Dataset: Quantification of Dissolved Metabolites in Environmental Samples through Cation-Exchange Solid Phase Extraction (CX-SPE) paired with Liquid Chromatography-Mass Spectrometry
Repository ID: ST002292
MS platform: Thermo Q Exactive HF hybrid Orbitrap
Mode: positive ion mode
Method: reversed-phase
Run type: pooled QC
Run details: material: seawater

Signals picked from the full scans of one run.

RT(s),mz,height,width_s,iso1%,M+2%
185,207.159,8.3e4,9,-,-
185,252.217,7.7e4,7,-,-
185,119.049,4.8e4,6,-,-
185,208.133,4.6e4,7,-,-
185,229.141,5.0e4,12,-,-
186,181.084,5.5e4,4,-,-
186,95.086,2.8e5,5,-,-
186,99.014,1.2e5,2,-,-
186,141.091,1.2e5,7,-,-
187,159.102,4.8e4,4,-,-
187,143.107,8.4e4,6,-,-
188,150.091,8.6e4,5,-,-
190,134.060,1.2e5,5,-,-
190,147.044,7.6e4,5,-,-
191,292.100,1.1e5,4,-,-
191,457.112,5.3e4,8,-,-
191,99.014,1.0e5,4,-,-
192,200.165,1.1e5,24,-,-
192,111.021,2.4e5,15,-,-
192,130.967,1.3e5,6,-,-
192,462.291,7.5e4,5,-,-
193,136.076,9.5e4,5,-,-
194,120.056,5.0e4,4,-,-
195,130.123,1.8e5,5,-,-
196,99.014,1.2e5,3,-,-
197,168.138,4.5e4,16,-,-
197,139.092,4.7e4,3,-,-
198,149.023,1.5e5,3,-,-
198,102.533,5.4e4,12,-,-
198,202.086,6.2e4,5,-,-
198,127.076,5.3e4,23,-,-
199,111.021,2.5e5,7,-,-
199,141.983,4.6e4,5,-,-
200,136.103,3.2e5,4,9,-
200,138.091,3.9e5,11,-,-
200,99.014,8.7e4,4,-,-
200,146.079,1.3e5,307,-,-
201,130.967,1.4e5,52,-,-
201,152.099,6.7e4,4,-,-
201,102.533,5.6e4,2,-,-
201,99.014,9.2e4,2,-,-
202,134.090,1.1e5,4,-,-
202,138.055,8.7e4,6,-,-
204,141.983,6.0e4,5,-,-
205,226.180,6.7e4,8,-,-
205,130.065,6.9e4,6,-,-
206,180.102,4.5e4,10,-,-
206,142.123,3.4e5,5,10,-
206,99.014,9.0e4,3,-,-
206,188.563,2.2e5,59,-,-
207,115.964,1.2e5,86,-,-
208,99.014,9.6e4,2,-,-
208,267.207,6.2e4,4,-,-
209,213.278,4.4e4,21,-,-
210,102.533,8.3e4,9,-,-
210,214.254,5.6e4,3,-,-
210,141.983,4.5e4,4,-,-
211,99.014,1.0e5,3,-,-
212,163.039,9.9e4,6,-,-
213,135.044,1.5e5,6,-,-
213,143.107,8.2e4,6,-,-
213,102.533,8.5e4,4,-,-
213,296.243,7.8e4,9,-,-
213,115.958,7.8e4,310,-,-
213,125.096,7.1e4,4,-,-
213,157.086,6.4e4,6,-,-
213,254.070,5.1e4,4,-,-
213,273.167,3.1e5,9,13,-
213,157.047,2.3e5,207,-,-
213,175.097,4.9e4,5,-,-
214,251.185,3.4e5,8,14,-
214,219.543,8.2e4,3,-,-
214,222.503,6.9e4,9,-,-
214,99.532,3.0e5,192,-,-
214,231.051,7.9e4,3,42,-
214,148.052,5.2e4,4,-,-
214,265.191,7.1e4,3,-,-
214,243.044,7.0e4,4,-,-
214,834.092,4.5e4,9,-,-
215,210.538,7.6e4,4,-,-
215,234.034,4.9e4,5,-,-
215,92.523,7.9e4,75,-,-
216,157.134,2.1e5,5,11,-
216,418.051,1.3e5,11,-,-
217,439.563,1.4e5,9,38,-
217,102.533,8.1e4,3,-,-
217,179.064,4.0e5,6,10,-
217,111.021,3.3e5,17,-,-
217,188.564,2.4e5,2,-,-
218,316.064,7.3e4,3,-,-
218,99.014,9.8e4,3,-,-
218,127.076,5.1e4,37,-,-
218,437.236,2.7e5,6,-,-
218,162.091,6.7e4,5,-,-
219,460.312,1.1e5,4,-,-
219,415.254,9.0e4,4,-,-
219,236.149,7.3e4,3,-,-
219,219.123,6.3e4,4,-,-
219,113.060,2.0e5,4,-,-
219,264.181,8.5e4,4,-,-
220,241.105,1.1e5,4,-,-
220,226.180,9.0e4,9,-,-
220,99.014,8.9e4,1,-,-
221,99.014,1.2e5,2,-,-
221,102.533,9.5e4,5,-,-
221,111.021,3.3e5,10,-,-
222,245.915,5.1e4,211,-,-
222,195.088,2.2e5,348,12,-
222,204.139,4.9e4,4,-,-
223,446.260,1.5e5,4,24,-
223,213.925,7.0e4,4,-,-
223,141.037,5.3e4,5,-,-
223,173.081,2.9e5,4,9,-
223,99.014,8.7e4,4,-,-
224,234.134,4.0e5,4,11,-
224,239.089,3.4e5,4,11,-
224,102.533,9.0e4,2,-,-
224,155.070,7.4e4,5,-,-
224,111.044,6.0e4,5,-,-
225,446.553,1.2e5,8,-,-
225,222.504,6.1e4,8,-,-
226,124.076,6.2e4,6,-,-
226,438.555,9.3e4,11,-,-
227,168.138,2.8e5,13,-,-
228,177.040,6.2e4,4,-,-
228,102.533,9.3e4,5,-,-
228,268.104,6.0e4,3,-,-
229,194.118,1.6e5,2,-,-
229,167.086,8.3e4,4,-,-
230,188.564,2.6e5,7,-,-
230,102.533,9.6e4,1,-,-
230,213.092,8.3e4,5,-,-
230,195.081,6.7e4,4,-,-
230,316.064,7.8e4,3,-,-
230,222.504,6.3e4,10,-,-
230,99.014,9.3e4,4,-,-
231,188.563,2.6e5,3,-,-
231,506.318,1.8e5,3,23,-
231,151.092,4.6e4,6,-,-
232,264.144,6.0e4,3,-,-
232,159.065,7.8e4,4,-,-
232,191.128,2.5e5,4,10,-
232,236.113,1.7e5,4,-,-
232,102.533,1.3e5,3,-,-
232,322.051,9.5e4,2,-,-
232,511.273,5.0e4,3,-,-
233,223.046,1.1e5,3,-,-
233,213.110,1.0e5,4,-,-
233,162.055,9.9e4,4,-,-
233,140.011,9.3e4,4,-,-
233,127.016,1.8e5,4,-,-
233,101.060,1.7e5,4,-,-
233,109.102,1.3e5,12,-,-
233,205.060,1.3e5,4,-,-
233,236.186,1.2e5,4,-,-
233,228.136,2.6e5,4,-,-
233,142.123,1.1e5,4,-,-
233,151.080,7.6e4,4,-,-
233,208.154,6.4e4,4,-,-
233,210.110,4.9e4,4,-,-
234,170.118,2.7e5,4,10,-
234,102.533,1.2e5,5,-,-
234,124.112,5.1e4,3,-,-
234,188.128,1.9e5,3,-,-
234,167.107,1.1e5,6,-,-
234,233.186,1.0e5,3,-,-
234,202.144,5.8e4,4,-,-
234,217.191,7.4e4,8,-,-
234,185.117,5.4e4,8,-,-
234,230.175,4.7e4,5,-,-
235,172.133,2.1e5,9,12,-
235,188.563,2.8e5,3,-,-
235,141.037,7.7e4,5,-,-
236,141.983,4.7e4,4,-,-
237,222.506,5.0e4,3,-,-
238,314.085,5.3e4,3,-,-
239,190.050,6.3e4,3,-,-
239,141.983,5.0e4,3,-,-
239,237.149,2.2e5,5,15,-
239,224.186,1.5e5,4,-,-
239,102.533,1.2e5,3,-,-
239,229.141,1.1e5,4,-,-
240,207.159,3.5e5,4,12,-
240,252.217,1.6e5,4,18,-
240,222.506,5.2e4,2,-,-
240,151.097,6.3e4,54,-,-
241,137.060,3.3e5,4,8,-
241,200.165,7.4e4,8,-,-
241,99.014,9.8e4,10,-,-
241,188.563,2.7e5,4,-,-
242,226.180,1.4e5,5,-,-
242,139.112,8.6e4,5,-,-
242,157.122,5.0e4,6,-,-
243,188.564,3.3e5,4,-,-
243,213.278,4.5e4,8,-,-
243,99.014,8.9e4,3,-,-
244,223.046,1.1e5,3,-,-
244,436.343,6.5e4,3,-,-
244,161.060,4.7e4,4,-,-
245,222.506,5.7e4,3,-,-
